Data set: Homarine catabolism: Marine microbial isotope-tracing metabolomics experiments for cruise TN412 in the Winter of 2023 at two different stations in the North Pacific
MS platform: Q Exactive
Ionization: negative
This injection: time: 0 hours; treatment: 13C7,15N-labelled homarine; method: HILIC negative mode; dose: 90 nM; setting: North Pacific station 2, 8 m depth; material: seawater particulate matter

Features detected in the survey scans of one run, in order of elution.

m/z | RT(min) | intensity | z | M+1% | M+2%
61.002 | 22.77 | 1.3e5 | - | - | -
165.077 | 22.77 | 1.1e5 | - | - | -
161.082 | 22.77 | 8.3e4 | - | - | -
61.027 | 22.77 | 6.3e4 | - | - | -
192.077 | 22.77 | 6.2e4 | - | - | -
103.029 | 22.77 | 5.9e4 | - | - | -
146.054 | 22.77 | 5.8e4 | - | - | -
141.066 | 22.77 | 5.7e4 | - | - | -
230.105 | 22.77 | 5.4e4 | - | - | -
115.050 | 22.77 | 5.4e4 | - | - | -
146.046 | 22.77 | 4.7e4 | - | - | -
209.067 | 22.77 | 4.7e4 | - | - | -
121.059 | 22.77 | 4.6e4 | - | - | -
178.073 | 22.77 | 4.6e4 | - | - | -
225.089 | 22.77 | 4.3e4 | - | - | -
122.966 | 22.79 | 5.6e4 | - | - | -
219.088 | 22.79 | 4.5e4 | - | - | -
137.071 | 22.79 | 3.8e4 | - | - | -
243.100 | 22.82 | 4.1e4 | - | - | -
149.082 | 22.83 | 4.6e4 | - | - | -
61.017 | 22.85 | 3.0e5 | - | - | -
214.081 | 22.85 | 1.1e5 | - | - | -
124.039 | 22.86 | 3.9e4 | - | - | -
61.036 | 22.90 | 5.6e4 | - | - | -
61.027 | 22.91 | 6.2e4 | - | - | -
61.037 | 22.91 | 4.1e4 | - | - | -
162.959 | 22.94 | 9.2e4 | - | - | -
92.026 | 22.94 | 3.9e4 | - | - | -
61.996 | 22.96 | 3.6e5 | - | - | -
262.414 | 22.97 | 4.0e4 | - | - | -
124.014 | 22.99 | 5.8e4 | - | - | -
228.932 | 23.00 | 7.0e4 | - | - | -
215.010 | 23.02 | 3.9e4 | - | - | -
61.004 | 23.04 | 5.7e4 | - | - | -
214.081 | 23.07 | 1.1e5 | - | - | -
195.052 | 23.07 | 3.8e4 | - | - | -
108.032 | 23.10 | 4.1e4 | - | - | -
199.073 | 23.13 | 4.9e4 | - | - | -
131.043 | 23.13 | 4.2e4 | - | - | -
93.019 | 23.13 | 4.1e4 | - | - | -
61.036 | 23.14 | 6.5e4 | - | - | -
192.972 | 23.16 | 1.0e5 | - | - | -
223.083 | 23.16 | 4.2e4 | - | - | -
148.062 | 23.17 | 5.1e4 | - | - | -
153.049 | 23.17 | 3.9e4 | - | - | -
135.030 | 23.19 | 1.7e5 | - | - | -
61.027 | 23.19 | 6.2e4 | - | - | -
119.048 | 23.21 | 5.1e4 | - | - | -
190.974 | 23.22 | 2.3e5 | - | - | -
206.952 | 23.22 | 1.7e5 | - | - | -
98.966 | 23.22 | 4.2e4 | - | - | -
243.100 | 23.22 | 4.0e4 | - | - | -
193.973 | 23.22 | 3.8e4 | - | - | -
201.078 | 23.24 | 1.2e5 | - | - | -
235.083 | 23.24 | 4.6e4 | - | - | -
111.038 | 23.24 | 4.2e4 | - | - | -
174.042 | 23.24 | 4.0e4 | - | - | -
148.961 | 23.25 | 3.6e5 | - | - | -
133.984 | 23.25 | 1.9e5 | - | - | -
191.975 | 23.25 | 9.6e4 | - | - | -
61.017 | 23.27 | 2.1e5 | - | - | -
124.014 | 23.27 | 8.4e4 | - | - | -
165.030 | 23.27 | 6.3e4 | - | - | -
145.040 | 23.27 | 6.0e4 | - | - | -
246.100 | 23.27 | 5.9e4 | - | - | -
178.073 | 23.27 | 5.7e4 | - | - | -
192.041 | 23.27 | 5.6e4 | - | - | -
64.018 | 23.27 | 5.2e4 | - | - | -
112.014 | 23.27 | 4.7e4 | - | - | -
263.912 | 23.27 | 4.3e4 | - | - | -
215.068 | 23.27 | 4.0e4 | - | - | -
125.037 | 23.27 | 3.9e4 | - | - | -
94.012 | 23.27 | 3.9e4 | - | - | -
176.065 | 23.28 | 4.3e4 | - | - | -
75.993 | 23.30 | 3.7e5 | - | - | -
222.930 | 23.30 | 5.9e4 | - | - | -
61.996 | 23.31 | 3.7e5 | - | - | -
94.992 | 23.33 | 2.3e5 | - | - | -
110.043 | 23.33 | 2.0e5 | - | - | -
134.981 | 23.33 | 1.9e5 | - | - | -
84.008 | 23.33 | 1.9e5 | - | - | -
162.078 | 23.33 | 8.2e4 | - | - | -
174.078 | 23.33 | 7.0e4 | - | - | -
200.094 | 23.33 | 5.1e4 | - | - | -
169.061 | 23.33 | 5.0e4 | - | - | -
241.084 | 23.33 | 4.3e4 | - | - | -
64.005 | 23.33 | 4.2e4 | - | - | -
97.003 | 23.34 | 1.4e5 | - | - | -
104.024 | 23.34 | 1.4e5 | - | - | -
214.081 | 23.34 | 1.4e5 | - | - | -
191.093 | 23.34 | 8.1e4 | - | - | -
126.038 | 23.34 | 4.9e4 | - | - | -
163.070 | 23.34 | 4.7e4 | - | - | -
207.953 | 23.34 | 4.7e4 | - | - | -
129.045 | 23.34 | 4.2e4 | - | - | -
146.046 | 23.39 | 5.9e4 | - | - | -
226.073 | 23.39 | 5.2e4 | - | - | -
138.038 | 23.39 | 4.9e4 | - | - | -
230.105 | 23.39 | 4.0e4 | - | - | -
134.071 | 23.41 | 1.4e5 | - | - | -
87.008 | 23.41 | 1.2e5 | - | - | -
142.040 | 23.41 | 9.3e4 | - | - | -
119.035 | 23.41 | 8.0e4 | - | - | -
162.959 | 23.41 | 6.9e4 | - | - | -
103.029 | 23.41 | 5.9e4 | - | - | -
128.046 | 23.41 | 5.5e4 | - | - | -
208.950 | 23.41 | 5.4e4 | - | - | -
80.000 | 23.41 | 4.8e4 | - | - | -
155.036 | 23.41 | 4.4e4 | - | - | -
95.060 | 23.42 | 6.9e4 | - | - | -
80.024 | 23.42 | 6.2e4 | - | - | -
77.013 | 23.42 | 5.2e4 | - | - | -
164.057 | 23.44 | 5.1e4 | - | - | -
61.017 | 23.47 | 3.3e5 | - | - | -
174.974 | 23.47 | 4.1e4 | - | - | -
149.962 | 23.48 | 5.5e4 | - | - | -
117.928 | 23.48 | 5.4e4 | - | - | -
68.024 | 23.48 | 5.1e4 | - | - | -
151.014 | 23.48 | 4.9e4 | - | - | -
124.003 | 23.48 | 3.9e4 | - | - | -
61.001 | 23.50 | 2.8e5 | - | - | -
203.093 | 23.50 | 7.4e4 | - | - | -
61.027 | 23.50 | 6.7e4 | - | - | -
135.038 | 23.50 | 6.4e4 | - | - | -
248.079 | 23.50 | 4.7e4 | - | - | -
61.004 | 23.51 | 4.8e4 | - | - | -
166.025 | 23.53 | 5.3e4 | - | - | -
100.998 | 23.53 | 4.3e4 | - | - | -
238.948 | 23.55 | 3.8e4 | - | - | -
161.082 | 23.56 | 8.2e4 | - | - | -
210.078 | 23.56 | 6.3e4 | - | - | -
113.023 | 23.56 | 4.5e4 | - | - | -
152.082 | 23.56 | 4.1e4 | - | - | -
155.045 | 23.58 | 1.4e5 | - | - | -
143.035 | 23.58 | 8.5e4 | - | - | -
164.082 | 23.58 | 8.1e4 | - | - | -
117.091 | 23.58 | 5.4e4 | - | - | -
135.030 | 23.59 | 2.0e5 | - | - | -
117.020 | 23.59 | 1.7e5 | - | - | -
123.030 | 23.59 | 1.2e5 | - | - | -
214.080 | 23.59 | 1.1e5 | - | - | -
94.040 | 23.59 | 1.1e5 | - | - | -
142.061 | 23.59 | 5.8e4 | - | - | -
83.000 | 23.59 | 5.6e4 | - | - | -
164.065 | 23.59 | 5.3e4 | - | - | -
93.019 | 23.59 | 5.0e4 | - | - | -
158.072 | 23.59 | 4.6e4 | - | - | -
149.082 | 23.59 | 4.5e4 | - | - | -
229.084 | 23.59 | 4.4e4 | - | - | -
80.013 | 23.59 | 4.3e4 | - | - | -
196.062 | 23.59 | 4.2e4 | - | - | -
198.052 | 23.59 | 4.0e4 | - | - | -
122.967 | 23.61 | 7.7e4 | - | - | -
106.016 | 23.61 | 6.4e4 | - | - | -
165.066 | 23.61 | 5.9e4 | - | - | -
80.000 | 23.61 | 5.1e4 | - | - | -
120.027 | 23.61 | 4.5e4 | - | - | -
87.027 | 23.61 | 4.2e4 | - | - | -
139.062 | 23.62 | 6.0e4 | - | - | -
153.049 | 23.62 | 4.9e4 | - | - | -
241.084 | 23.62 | 4.1e4 | - | - | -
188.954 | 23.64 | 5.1e4 | - | - | -
202.062 | 23.64 | 3.9e4 | - | - | -
117.045 | 23.65 | 8.6e4 | - | - | -
61.036 | 23.65 | 6.5e4 | - | - | -
222.930 | 23.65 | 6.0e4 | - | - | -
174.041 | 23.65 | 5.9e4 | - | - | -
126.066 | 23.65 | 5.0e4 | - | - | -
206.057 | 23.65 | 4.8e4 | - | - | -
107.011 | 23.65 | 4.1e4 | - | - | -
195.088 | 23.67 | 4.8e4 | - | - | -
231.089 | 23.67 | 4.2e4 | - | - | -
68.024 | 23.67 | 3.9e4 | - | - | -
89.013 | 23.68 | 2.3e5 | - | - | -
107.060 | 23.68 | 4.9e4 | - | - | -
248.079 | 23.68 | 4.9e4 | - | - | -
132.039 | 23.68 | 3.8e4 | - | - | -
106.016 | 23.70 | 6.5e4 | - | - | -
176.082 | 23.70 | 6.3e4 | - | - | -
244.084 | 23.70 | 5.9e4 | - | - | -
208.073 | 23.70 | 5.2e4 | - | - | -
185.083 | 23.70 | 4.9e4 | - | - | -
135.055 | 23.71 | 2.0e5 | - | - | -
108.056 | 23.71 | 1.7e5 | - | - | -
174.067 | 23.71 | 1.2e5 | - | - | -
216.089 | 23.71 | 1.2e5 | - | - | -
115.029 | 23.71 | 1.0e5 | - | - | -
217.073 | 23.71 | 9.2e4 | - | - | -
174.030 | 23.71 | 5.7e4 | - | - | -
219.052 | 23.71 | 5.3e4 | - | - | -
151.070 | 23.71 | 5.1e4 | - | - | -
90.018 | 23.71 | 4.8e4 | - | - | -
87.019 | 23.76 | 1.2e5 | - | - | -
80.013 | 23.78 | 6.4e4 | - | - | -
198.956 | 23.78 | 5.8e4 | - | - | -
130.014 | 23.78 | 5.5e4 | - | - | -
223.083 | 23.79 | 5.3e4 | - | - | -
81.008 | 23.79 | 4.9e4 | - | - | -
241.923 | 23.79 | 4.9e4 | - | - | -
112.022 | 23.79 | 4.1e4 | - | - | -
117.020 | 23.81 | 1.3e5 | - | - | -
61.001 | 23.82 | 2.8e5 | - | - | -
155.035 | 23.82 | 4.8e4 | - | - | -
184.072 | 23.84 | 6.1e4 | - | - | -
77.013 | 23.84 | 5.2e4 | - | - | -
117.928 | 23.84 | 4.0e4 | - | - | -
214.933 | 23.84 | 3.9e4 | - | - | -
109.941 | 23.85 | 3.8e4 | - | - | -
61.027 | 23.87 | 5.5e4 | - | - | -
174.940 | 23.87 | 5.5e4 | - | - | -
178.073 | 23.87 | 5.3e4 | - | - | -
87.027 | 23.87 | 4.7e4 | - | - | -
198.052 | 23.87 | 4.6e4 | - | - | -
119.043 | 23.87 | 4.2e4 | - | - | -
246.100 | 23.87 | 4.0e4 | - | - | -
131.044 | 23.90 | 4.8e4 | - | - | -
94.992 | 23.93 | 3.4e5 | - | - | -
238.949 | 23.93 | 4.8e4 | - | - | -
61.010 | 23.93 | 4.2e4 | - | - | -
159.040 | 23.93 | 3.9e4 | - | - | -
233.068 | 23.95 | 4.5e4 | - | - | -
124.059 | 23.95 | 4.3e4 | - | - | -
198.956 | 23.96 | 6.3e4 | - | - | -
161.035 | 23.96 | 4.7e4 | - | - | -
61.017 | 23.98 | 3.9e5 | - | - | -
129.055 | 23.99 | 4.7e4 | - | - | -
185.083 | 23.99 | 3.9e4 | - | - | -
140.965 | 24.01 | 1.9e5 | - | - | -
117.020 | 24.01 | 1.2e5 | - | - | -
188.954 | 24.01 | 5.4e4 | - | - | -
100.039 | 24.02 | 1.8e5 | - | - | -
92.032 | 24.02 | 1.2e5 | - | - | -
169.051 | 24.02 | 4.8e4 | - | - | -
117.091 | 24.02 | 4.4e4 | - | - | -
114.030 | 24.04 | 5.4e4 | - | - | -
67.001 | 24.04 | 4.8e4 | - | - | -
78.958 | 24.04 | 4.5e4 | - | - | -
61.036 | 24.07 | 5.9e4 | - | - | -
80.013 | 24.10 | 6.8e4 | - | - | -
93.019 | 24.10 | 4.3e4 | - | - | -
94.029 | 24.11 | 3.7e5 | - | - | -
61.017 | 24.11 | 2.4e5 | - | - | -
61.002 | 24.11 | 2.1e5 | - | - | -
115.014 | 24.11 | 1.6e5 | - | - | -
123.030 | 24.11 | 1.2e5 | - | - | -
168.077 | 24.11 | 8.1e4 | - | - | -
184.072 | 24.11 | 6.3e4 | - | - | -
83.993 | 24.11 | 5.2e4 | - | - | -
77.013 | 24.11 | 5.0e4 | - | - | -
185.056 | 24.11 | 4.4e4 | - | - | -
204.052 | 24.11 | 4.3e4 | - | - | -
136.039 | 24.14 | 5.2e4 | - | - | -
124.027 | 24.14 | 3.9e4 | - | - | -
98.035 | 24.16 | 3.1e5 | - | - | -
117.020 | 24.16 | 1.3e5 | - | - | -
206.068 | 24.16 | 7.1e4 | - | - | -
231.089 | 24.16 | 5.9e4 | - | - | -
179.046 | 24.16 | 5.4e4 | - | - | -
198.078 | 24.16 | 5.4e4 | - | - | -
98.043 | 24.16 | 5.3e4 | - | - | -
107.037 | 24.16 | 5.3e4 | - | - | -
167.065 | 24.16 | 3.9e4 | - | - | -
89.023 | 24.18 | 1.2e5 | - | - | -
253.903 | 24.18 | 5.0e4 | - | - | -
163.025 | 24.18 | 4.9e4 | - | - | -
215.057 | 24.18 | 4.7e4 | - | - | -
238.949 | 24.19 | 5.9e4 | - | - | -
214.081 | 24.21 | 1.1e5 | - | - | -
272.924 | 24.21 | 6.0e4 | - | - | -
103.014 | 24.21 | 4.0e4 | - | - | -
144.019 | 24.22 | 6.8e4 | - | - | -
162.078 | 24.22 | 5.8e4 | - | - | -
165.066 | 24.22 | 5.6e4 | - | - | -
198.956 | 24.22 | 5.5e4 | - | - | -
131.045 | 24.22 | 4.5e4 | - | - | -
283.638 | 24.22 | 3.8e4 | - | - | -
83.032 | 24.24 | 7.9e4 | - | - | -
84.020 | 24.25 | 2.7e5 | - | - | -
169.025 | 24.25 | 6.9e4 | - | - | -
122.043 | 24.25 | 6.7e4 | - | - | -
108.008 | 24.25 | 4.9e4 | - | - | -
85.028 | 24.27 | 1.0e5 | - | - | -
145.040 | 24.27 | 5.9e4 | - | - | -
94.963 | 24.27 | 5.5e4 | - | - | -
106.016 | 24.27 | 5.2e4 | - | - | -
153.049 | 24.27 | 4.9e4 | - | - | -
184.036 | 24.27 | 4.6e4 | - | - | -
125.054 | 24.27 | 3.8e4 | - | - | -
61.001 | 24.28 | 1.6e5 | - | - | -
133.984 | 24.28 | 1.0e5 | - | - | -
78.918 | 24.28 | 7.5e4 | - | - | -
161.035 | 24.28 | 5.3e4 | - | - | -
185.083 | 24.28 | 4.4e4 | - | - | -
112.051 | 24.30 | 1.3e5 | - | - | -
153.066 | 24.30 | 8.8e4 | - | - | -
61.004 | 24.30 | 7.2e4 | - | - | -
126.066 | 24.30 | 6.2e4 | - | - | -
84.021 | 24.30 | 5.2e4 | - | - | -
210.052 | 24.30 | 5.0e4 | - | - | -
197.068 | 24.30 | 4.3e4 | - | - | -
216.052 | 24.30 | 4.1e4 | - | - | -
204.052 | 24.30 | 3.9e4 | - | - | -
173.977 | 24.31 | 5.2e4 | - | - | -
167.057 | 24.33 | 1.1e5 | - | - | -
124.003 | 24.33 | 7.8e4 | - | - | -
112.998 | 24.33 | 7.6e4 | - | - | -
70.029 | 24.33 | 7.4e4 | - | - | -
165.049 | 24.34 | 6.9e4 | - | - | -
99.008 | 24.34 | 6.6e4 | - | - | -
147.019 | 24.34 | 5.5e4 | - | - | -
248.079 | 24.34 | 5.2e4 | - | - | -
107.060 | 24.34 | 4.9e4 | - | - | -
81.008 | 24.36 | 5.8e4 | - | - | -
131.045 | 24.36 | 5.5e4 | - | - | -
212.236 | 24.36 | 5.1e4 | - | - | -
124.039 | 24.37 | 1.2e5 | - | - | -
130.014 | 24.37 | 8.9e4 | - | - | -
214.933 | 24.37 | 4.4e4 | - | - | -
141.049 | 24.37 | 4.4e4 | - | - | -
226.893 | 24.37 | 4.2e4 | - | - | -
124.014 | 24.39 | 1.4e5 | - | - | -
206.068 | 24.39 | 8.9e4 | - | - | -
128.009 | 24.39 | 6.9e4 | - | - | -
120.971 | 24.39 | 5.5e4 | - | - | -
268.918 | 24.39 | 4.7e4 | - | - | -
171.138 | 24.39 | 4.4e4 | - | - | -
100.003 | 24.41 | 3.5e5 | - | - | -
115.014 | 24.41 | 2.4e5 | - | - | -
149.035 | 24.41 | 2.4e5 | - | - | -
127.014 | 24.41 | 2.1e5 | - | - | -
124.003 | 24.41 | 8.7e4 | - | - | -
238.949 | 24.41 | 8.7e4 | - | - | -
64.018 | 24.41 | 7.5e4 | - | - | -
174.030 | 24.41 | 6.9e4 | - | - | -
157.061 | 24.41 | 6.8e4 | - | - | -
112.027 | 24.41 | 6.8e4 | - | - | -
233.068 | 24.41 | 6.7e4 | - | - | -
188.046 | 24.41 | 6.7e4 | - | - | -
239.923 | 24.41 | 6.0e4 | - | - | -
64.005 | 24.41 | 5.6e4 | - | - | -
162.078 | 24.41 | 5.1e4 | - | - | -
156.056 | 24.41 | 4.8e4 | - | - | -
214.080 | 24.42 | 1.2e5 | - | - | -
151.025 | 24.42 | 7.5e4 | - | - | -
304.921 | 24.42 | 6.0e4 | - | - | -
248.922 | 24.42 | 5.8e4 | - | - | -
280.906 | 24.42 | 5.6e4 | - | - | -
164.065 | 24.42 | 5.6e4 | - | - | -
154.025 | 24.44 | 1.1e5 | - | - | -
195.052 | 24.44 | 1.0e5 | - | - | -
207.088 | 24.44 | 8.3e4 | - | - | -
151.014 | 24.44 | 6.4e4 | - | - | -
159.040 | 24.44 | 6.3e4 | - | - | -
80.024 | 24.44 | 6.2e4 | - | - | -
221.068 | 24.45 | 1.3e5 | - | - | -
117.020 | 24.45 | 1.2e5 | - | - | -
61.998 | 24.45 | 9.9e4 | - | - | -
259.920 | 24.45 | 7.4e4 | - | - | -
292.906 | 24.45 | 6.6e4 | - | - | -
211.912 | 24.45 | 5.5e4 | - | - | -
176.065 | 24.45 | 5.1e4 | - | - | -
236.079 | 24.45 | 4.5e4 | - | - | -
197.068 | 24.45 | 4.2e4 | - | - | -
68.996 | 24.45 | 4.2e4 | - | - | -
119.048 | 24.45 | 4.1e4 | - | - | -
61.017 | 24.47 | 2.4e5 | - | - | -
103.029 | 24.47 | 6.0e4 | - | - | -
118.013 | 24.47 | 4.2e4 | - | - | -
61.010 | 24.47 | 4.0e4 | - | - | -
94.040 | 24.48 | 1.1e5 | - | - | -
161.035 | 24.48 | 5.0e4 | - | - | -
76.969 | 24.48 | 4.9e4 | - | - | -
128.046 | 24.50 | 9.9e4 | - | - | -
353.877 | 24.50 | 6.4e4 | - | - | -
333.881 | 24.50 | 6.2e4 | - | - | -
300.894 | 24.51 | 7.2e4 | - | - | -
431.856 | 24.51 | 6.3e4 | - | - | -
132.029 | 24.51 | 5.4e4 | - | - | -
183.052 | 24.51 | 4.3e4 | - | - | -
124.027 | 24.51 | 3.8e4 | - | - | -
176.057 | 24.53 | 8.5e4 | - | - | -
106.016 | 24.53 | 7.8e4 | - | - | -
398.870 | 24.53 | 7.2e4 | - | - | -
108.008 | 24.53 | 4.6e4 | - | - | -
345.888 | 24.55 | 9.0e4 | - | - | -
484.838 | 24.55 | 8.2e4 | - | - | -
178.073 | 24.55 | 6.3e4 | - | - | -
204.052 | 24.55 | 4.9e4 | - | - | -
537.822 | 24.56 | 7.5e4 | - | - | -
61.001 | 24.58 | 2.7e5 | - | - | -
112.003 | 24.58 | 2.1e5 | - | - | -
76.990 | 24.58 | 1.9e5 | - | - | -
141.066 | 24.58 | 1.2e5 | - | - | -
99.055 | 24.58 | 1.1e5 | - | - | -
184.007 | 24.58 | 8.8e4 | - | - | -
235.084 | 24.58 | 6.2e4 | - | - | -
147.019 | 24.58 | 6.0e4 | - | - | -
248.079 | 24.58 | 4.2e4 | - | - | -
121.059 | 24.58 | 3.9e4 | - | - | -
115.039 | 24.59 | 1.3e5 | - | - | -
